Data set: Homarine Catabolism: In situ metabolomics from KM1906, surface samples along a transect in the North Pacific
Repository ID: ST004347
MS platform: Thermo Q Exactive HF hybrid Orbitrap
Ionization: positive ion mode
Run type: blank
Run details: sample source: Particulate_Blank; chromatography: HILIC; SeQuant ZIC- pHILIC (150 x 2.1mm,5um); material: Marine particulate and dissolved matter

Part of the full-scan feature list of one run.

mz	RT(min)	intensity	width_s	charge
231.116	0.07	9.5e6	4	1
60.045	0.07	2.3e6	4	-
61.040	0.07	1.7e6	4	-
124.041	0.07	1.7e6	3	-
74.097	0.08	1.3e8	3	1
111.092	0.08	9.4e7	3	-
113.108	0.08	9.2e7	3	-
123.041	0.08	2.5e7	4	1
88.076	0.08	2.0e7	3	1
132.102	0.08	1.3e7	3	-
82.014	0.08	1.1e7	3	1
114.092	0.08	9.4e6	3	-
116.107	0.08	8.6e6	3	-
100.025	0.08	8.5e6	3	-
159.149	0.08	6.7e6	4	-
112.076	0.08	5.8e6	4	-
100.113	0.08	5.6e6	3	-
70.066	0.08	4.4e6	4	-
141.051	0.08	3.8e6	4	1
181.031	0.08	3.1e6	3	-
140.004	0.08	2.8e6	3	1
130.087	0.08	2.7e6	3	-
158.015	0.08	2.5e6	3	-
225.021	0.08	2.4e6	3	-
224.037	0.08	1.7e6	6	-
102.022	0.08	1.5e6	3	-
86.061	0.08	1.1e6	4	-
183.029	0.08	9.9e5	3	-
182.032	0.08	8.4e5	3	-
160.013	0.08	7.9e5	5	-
118.035	0.08	7.2e5	3	-
95.044	0.08	6.7e5	3	-
80.050	0.08	5.7e5	11	-
142.052	0.08	5.0e5	5	-
83.038	0.08	4.2e5	3	-
227.363	0.08	3.1e5	5	-
73.533	0.08	2.9e5	3	-
72.082	0.10	2.4e7	4	1
87.092	0.10	3.6e6	5	-
164.067	0.10	2.8e6	4	1
131.118	0.10	2.0e6	6	-
85.077	0.10	1.2e6	6	1
94.066	0.10	9.6e5	4	-
122.007	0.10	4.2e5	4	-
126.128	0.10	2.7e5	3	-
365.104	0.10	2.3e5	8	-
109.076	0.10	1.6e5	3	-
95.019	0.12	2.0e5	14	-
89.108	0.13	4.9e5	16	-
286.118	0.13	2.4e5	45	-
397.166	0.15	3.5e5	10	1
324.077	0.16	9.8e5	20	-
194.085	0.16	4.8e5	67	1
520.356	0.16	2.9e5	16	1
363.088	0.16	2.4e5	11	1
339.265	0.18	4.6e5	92	1
102.092	0.21	3.5e5	94	-
369.135	0.21	2.5e5	26	-
354.099	0.21	1.4e5	78	-
100.076	0.23	4.3e5	13	-
296.046	0.34	9.7e6	92	1
341.104	0.34	1.4e6	90	1
269.035	0.35	1.0e6	92	-
309.041	0.35	6.4e5	92	-
94.046	0.40	4.8e5	67	-
139.988	0.40	1.5e5	303	-
89.108	0.41	2.7e5	44	1
95.025	0.45	1.5e5	88	-
92.037	0.49	1.1e6	336	-
100.076	0.84	3.0e5	22	-
125.038	1.01	1.5e5	21	-
131.118	1.18	3.7e5	28	-
98.072	1.25	5.5e5	4	-
73.077	1.25	2.5e5	4	-
112.062	1.25	2.3e5	14	-
112.087	1.25	2.1e5	4	-
101.071	1.25	1.5e5	4	-
100.076	1.30	3.7e5	17	1
89.108	1.33	1.7e5	128	-
116.107	1.36	3.6e5	20	-
207.018	1.36	1.9e5	385	-
75.100	1.38	2.5e5	221	-
460.270	1.55	2.1e5	10	1
432.239	1.55	2.0e5	12	1
415.212	1.56	1.7e5	11	1
131.118	1.59	3.0e5	121	-
98.985	1.61	1.9e5	9	-
132.102	1.64	3.7e5	68	-
259.148	1.64	2.0e5	15	-
94.046	1.66	4.6e5	43	-
158.154	1.66	1.8e5	21	-
163.133	1.74	1.8e6	9	1
180.160	1.74	3.2e5	9	1
107.071	1.74	2.3e5	9	-
272.170	1.77	7.4e5	14	1
245.159	1.77	1.6e5	12	-
171.149	1.78	3.3e5	162	1
476.307	1.78	2.1e5	10	1
183.102	1.80	2.4e5	9	-
420.183	1.80	1.9e5	16	-
116.107	1.82	3.2e5	162	-
196.170	1.82	2.4e5	11	1
198.185	1.83	9.3e5	13	1
172.133	1.83	8.0e5	15	1
190.958	1.83	5.2e5	7	-
188.958	1.83	5.1e5	7	-
399.912	1.83	3.7e5	7	-
109.102	1.83	3.3e5	16	1
217.191	1.83	2.1e5	13	1
149.931	1.83	1.6e5	7	-
432.281	1.85	6.4e5	9	1
397.912	1.85	4.3e5	7	-
184.170	1.85	3.4e5	36	-
147.931	1.85	1.9e5	7	-
388.254	1.86	1.3e6	9	1
226.180	1.86	1.2e6	9	1
244.191	1.86	1.0e6	9	1
289.249	1.86	5.1e5	9	1
193.144	1.86	1.7e5	7	-
135.102	1.88	2.7e5	7	-
95.086	1.91	2.0e5	32	-
344.228	1.92	1.6e6	9	1
327.201	1.92	2.5e5	9	1
158.118	1.92	2.3e5	25	-
300.202	1.97	1.1e6	9	1
283.175	1.97	5.5e5	9	1
212.165	2.00	2.8e5	8	1
230.175	2.00	2.2e5	8	1
301.115	2.02	1.7e5	11	-
167.107	2.04	1.4e5	13	-
239.149	2.05	1.3e6	8	1
256.176	2.05	4.9e5	8	1
114.092	2.16	2.1e6	10	1
195.123	2.16	1.9e6	7	1
160.133	2.16	4.6e5	8	1
212.149	2.16	3.0e5	7	-
142.123	2.16	2.0e5	9	-
186.113	2.17	8.5e5	10	1
94.046	2.17	4.3e5	8	-
226.144	2.19	4.2e5	10	1
198.149	2.21	3.3e5	6	1
216.160	2.21	2.4e5	6	-
112.062	2.22	1.5e5	15	-
139.123	2.24	3.4e5	75	-
202.180	2.25	1.1e6	9	1
227.176	2.28	5.3e5	6	1
119.086	2.28	2.2e5	29	-
232.155	2.28	1.6e5	5	-
239.139	2.30	1.1e6	7	1
284.197	2.30	6.9e5	6	1
286.128	2.30	5.4e5	6	2
183.102	2.30	5.1e5	24	-
246.170	2.30	3.6e5	17	-
178.086	2.30	2.6e5	4	-
147.081	2.30	1.7e5	25	-
164.107	2.30	1.5e5	37	-
182.118	2.31	2.9e6	21	1
247.167	2.31	2.6e6	5	1
151.097	2.31	2.4e6	4	1
168.123	2.31	9.3e5	4	1
284.149	2.31	8.1e5	4	1
270.134	2.31	3.2e5	4	-
135.097	2.31	2.5e5	7	1
218.139	2.31	2.0e5	25	1
89.060	2.31	2.0e5	5	-
130.087	2.31	1.8e5	6	-
184.133	2.31	1.7e5	4	-
165.114	2.31	1.7e5	130	-
156.138	2.31	1.6e5	335	-
124.087	2.33	2.0e6	5	1
100.076	2.33	4.7e5	24	-
156.102	2.33	2.4e5	7	-
314.185	2.33	2.2e5	8	-
98.072	2.33	1.5e5	7	-
94.046	2.34	6.0e5	193	-
124.041	2.36	2.3e5	17	-
165.091	2.38	3.1e5	33	-
170.118	2.38	3.1e5	10	1
125.038	2.38	2.9e5	18	-
188.128	2.38	2.4e5	11	-
233.186	2.38	1.8e5	10	-
125.071	2.41	3.9e5	16	1
91.055	2.41	2.7e5	40	-
137.096	2.41	1.5e5	31	-
225.207	2.41	1.4e5	84	-
200.128	2.42	8.2e5	33	1
118.087	2.42	6.9e5	345	-
241.105	2.42	4.7e5	17	1
264.181	2.47	2.3e5	22	1
62.061	2.48	3.4e5	116	-
130.159	2.51	1.8e5	260	-
144.982	2.55	7.3e5	323	1
353.936	2.55	3.0e5	283	-
72.081	2.93	5.0e5	18	-
100.076	2.93	4.2e5	46	-
70.066	2.93	2.7e5	91	-
112.062	2.93	2.5e5	10	-
168.096	3.00	5.1e5	26	1
115.123	3.04	3.0e5	65	-
132.102	3.06	2.9e5	30	-
